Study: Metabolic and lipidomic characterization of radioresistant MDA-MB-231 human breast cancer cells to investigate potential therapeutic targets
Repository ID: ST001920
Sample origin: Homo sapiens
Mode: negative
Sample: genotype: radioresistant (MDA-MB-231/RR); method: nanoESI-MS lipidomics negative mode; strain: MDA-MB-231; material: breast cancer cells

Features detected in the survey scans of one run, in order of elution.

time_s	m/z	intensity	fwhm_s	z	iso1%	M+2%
86	615.2	3.0e3	6	-	-	-
86	1062.4	3.0e3	11	1	91	-
86	666.3	2.8e3	2	-	-	-
86	748.6	6.7e3	3	-	-	-
86	836.5	4.2e3	3	-	-	-
86	632.4	3.2e3	3	-	-	-
86	549.1	3.2e3	13	-	-	-
86	721.6	3.1e3	7	-	-	-
86	612.0	6.7e3	9	-	-	-
86	758.1	5.0e3	6	-	-	-
86	598.5	2.9e3	1	-	-	-
86	1063.7	2.6e3	4	-	-	-
86	642.1	2.6e3	4	-	-	-
86	583.4	5.5e3	1	-	-	-
86	590.2	4.8e3	4	-	-	-
86	784.3	4.4e3	19	-	-	-
86	551.0	3.9e3	11	-	-	-
86	1068.6	3.5e3	9	-	-	-
86	761.5	5.9e3	8	-	-	-
86	600.4	3.7e3	2	-	-	-
86	1038.5	2.7e3	17	-	-	-
86	720.5	2.6e3	8	-	-	-
86	834.8	2.5e3	2	-	-	-
87	608.2	6.4e3	6	-	-	-
87	509.2	5.3e3	16	-	-	-
87	887.8	5.3e3	2	-	-	-
87	616.1	5.2e3	9	-	-	-
87	592.5	3.4e3	1	-	-	-
87	789.7	4.4e3	1	-	-	-
87	761.7	3.5e3	3	-	-	-
87	835.6	4.6e3	7	-	-	-
87	595.6	3.6e3	4	-	-	-
87	750.4	2.9e3	2	-	-	-
87	605.7	2.8e3	6	-	-	-
87	886.5	5.2e3	4	-	-	-
87	550.3	3.9e3	6	-	-	-
87	509.1	5.2e3	2	-	-	-
87	588.3	3.9e3	2	-	-	-
87	632.0	3.8e3	12	-	-	-
87	861.6	3.0e3	6	-	-	-
87	593.3	2.9e3	5	-	-	-
87	509.9	2.9e3	2	-	-	-
87	1069.6	2.5e3	2	-	-	-
87	577.8	4.7e3	2	-	-	-
87	556.4	3.7e3	5	-	-	-
87	774.6	3.5e3	2	-	-	-
87	577.1	3.5e3	12	-	-	-
87	626.3	2.9e3	1	-	-	-
87	598.3	2.9e3	1	-	-	-
87	764.5	2.7e3	4	-	-	-
87	618.0	3.0e3	6	-	-	-
87	757.5	2.7e3	9	-	-	-
87	636.0	2.7e3	10	-	-	-
87	616.2	5.2e3	3	-	-	-
87	835.3	4.2e3	5	-	-	-
87	792.5	3.4e3	6	-	-	-
88	818.4	4.8e3	5	-	-	-
88	559.6	4.6e3	7	-	-	-
88	576.1	4.6e3	8	-	-	-
88	819.4	4.5e3	8	1	52	-
88	634.1	3.4e3	11	-	-	-
88	766.7	2.5e3	3	-	-	-
88	809.1	4.2e3	3	-	-	-
88	606.2	3.6e3	1	-	-	-
88	719.5	3.6e3	6	-	-	-
88	831.4	3.6e3	8	-	-	-
88	722.5	3.0e3	4	-	-	-
88	592.7	2.9e3	2	-	-	-
88	693.5	2.8e3	4	-	-	-
88	538.0	5.1e3	3	-	-	-
88	750.6	4.3e3	6	-	-	-
88	775.6	4.1e3	7	-	-	-
88	614.8	3.0e3	4	-	-	-
88	836.4	2.9e3	5	-	-	-
88	1087.7	2.5e3	3	-	-	-
88	759.7	6.5e3	8	-	-	-
88	615.9	5.9e3	4	-	-	-
88	831.5	3.5e3	12	-	-	-
88	833.7	3.4e3	8	-	-	-
88	1067.6	3.4e3	4	-	-	-
88	784.4	3.4e3	7	-	-	-
88	834.7	2.9e3	2	-	-	-
88	1064.6	2.9e3	8	-	-	-
88	614.1	5.4e3	16	-	-	-
88	757.9	5.3e3	3	-	-	-
88	560.0	4.8e3	18	-	-	-
88	805.7	4.4e3	11	-	-	-
88	776.5	3.5e3	4	-	-	-
88	838.4	3.2e3	7	-	-	-
88	742.6	2.8e3	4	-	-	-
88	865.6	2.5e3	5	1	76	-
88	887.6	6.1e3	7	1	54	-
88	557.0	5.2e3	14	-	-	-
88	606.3	4.1e3	7	-	-	-
88	749.4	3.7e3	2	-	-	-
88	598.0	3.6e3	5	-	-	-
88	833.5	3.3e3	11	-	-	-
88	745.5	2.9e3	5	-	-	-
88	1069.4	2.8e3	1	-	-	-
88	761.1	4.9e3	4	-	-	-
88	631.0	4.1e3	2	-	-	-
88	624.1	2.7e3	7	1	56	-
88	1089.4	2.5e3	5	-	-	-
88	575.9	4.0e3	4	-	-	-
88	766.5	3.4e3	4	-	-	-
88	1067.7	3.3e3	11	-	-	-
88	642.1	2.6e3	8	-	-	-
88	602.0	2.5e3	5	-	-	-
89	578.1	6.5e3	8	1	55	-
89	552.2	3.5e3	5	-	-	-
89	746.5	2.6e3	8	-	-	-
89	837.5	2.5e3	8	-	-	-
89	568.1	4.6e3	5	1	49	-
89	749.6	3.4e3	10	-	-	-
89	775.5	3.3e3	2	-	-	-
89	598.7	2.6e3	5	-	-	-
89	718.7	5.2e3	5	1	72	-
89	863.6	4.3e3	5	1	45	-
89	579.8	3.9e3	8	-	-	-
89	581.7	3.7e3	2	-	-	-
89	722.7	3.5e3	3	-	-	-
89	774.4	3.1e3	6	-	-	-
89	785.0	4.0e3	1	-	-	-
89	594.9	3.9e3	2	-	-	-
89	616.9	3.6e3	5	-	-	-
89	1064.8	2.8e3	2	-	-	-
89	812.4	2.5e3	6	-	-	-
89	758.1	5.0e3	10	-	-	-
89	560.4	4.8e3	5	-	-	-
89	806.1	4.2e3	5	-	-	-
89	534.3	3.8e3	7	-	-	-
89	834.2	3.8e3	4	-	-	-
89	1068.6	2.9e3	9	-	-	-
89	510.1	2.8e3	8	-	-	-
89	716.6	2.8e3	6	1	67	-
89	596.4	4.9e3	2	-	-	-
89	1038.7	3.4e3	8	-	-	-
89	639.9	2.8e3	5	-	-	-
89	566.8	4.5e3	3	-	-	-
89	766.5	3.5e3	3	1	52	-
89	1062.6	3.4e3	5	-	-	-
89	1086.6	2.9e3	15	-	-	-
89	618.1	2.9e3	9	-	-	-
89	836.7	2.7e3	1	-	-	-
90	560.1	5.2e3	15	-	-	-
90	539.3	5.2e3	2	-	-	-
90	568.2	4.6e3	7	1	31	-
90	804.4	2.8e3	3	-	-	-
90	716.5	2.5e3	3	-	-	-
90	1087.3	2.8e3	6	1	102	-
90	639.7	2.6e3	5	-	-	-
90	762.7	2.6e3	4	1	68	-
90	1014.3	2.6e3	10	-	-	-
90	580.3	4.8e3	7	-	-	-
90	550.1	4.7e3	6	-	-	-
90	511.3	3.8e3	3	-	-	-
90	615.6	3.2e3	2	-	-	-
90	637.0	2.5e3	11	-	-	-
90	808.5	5.8e3	3	-	-	-
90	592.3	4.6e3	2	-	-	-
90	605.0	3.6e3	8	-	-	-
90	556.3	3.5e3	8	-	-	-
90	792.4	3.2e3	6	1	81	-
90	1042.8	2.8e3	2	-	-	-
90	631.5	2.7e3	4	-	-	-
90	719.6	3.5e3	4	-	-	-
90	581.3	3.4e3	6	-	-	-
90	630.0	3.4e3	4	-	-	-
90	484.3	3.0e3	4	-	-	-
90	844.6	3.0e3	11	1	68	-
90	861.6	2.8e3	5	-	-	-
90	534.6	6.5e3	3	-	-	-
90	578.0	5.7e3	4	-	-	-
90	607.5	4.8e3	3	-	-	-
90	864.6	3.5e3	4	-	-	-
90	1037.0	2.9e3	14	-	-	-
90	642.0	2.8e3	8	-	-	-
90	623.3	2.6e3	4	-	-	-
90	1042.8	2.5e3	1	-	-	-
90	569.2	2.5e3	12	-	-	-
90	509.0	5.4e3	7	-	-	-
90	750.6	3.5e3	3	1	67	-
90	831.7	3.3e3	6	-	-	-
90	616.5	3.1e3	2	-	-	-
90	533.7	2.7e3	7	-	-	-
91	666.1	3.6e3	4	1	51	-
91	640.3	3.0e3	3	-	-	-
91	628.3	2.9e3	3	-	-	-
91	587.3	6.3e3	1	-	-	-
91	789.2	5.8e3	3	-	-	-
91	537.9	4.7e3	1	-	-	-
91	834.4	3.3e3	2	-	-	-
91	721.6	2.8e3	4	-	-	-
91	634.9	2.7e3	8	-	-	-
91	784.9	4.9e3	4	-	-	-
91	805.8	4.0e3	15	-	-	-
91	508.8	3.4e3	1	-	-	-
91	1088.5	3.0e3	12	1	76	-
91	883.6	2.9e3	1	-	-	-
91	579.6	2.8e3	3	-	-	-
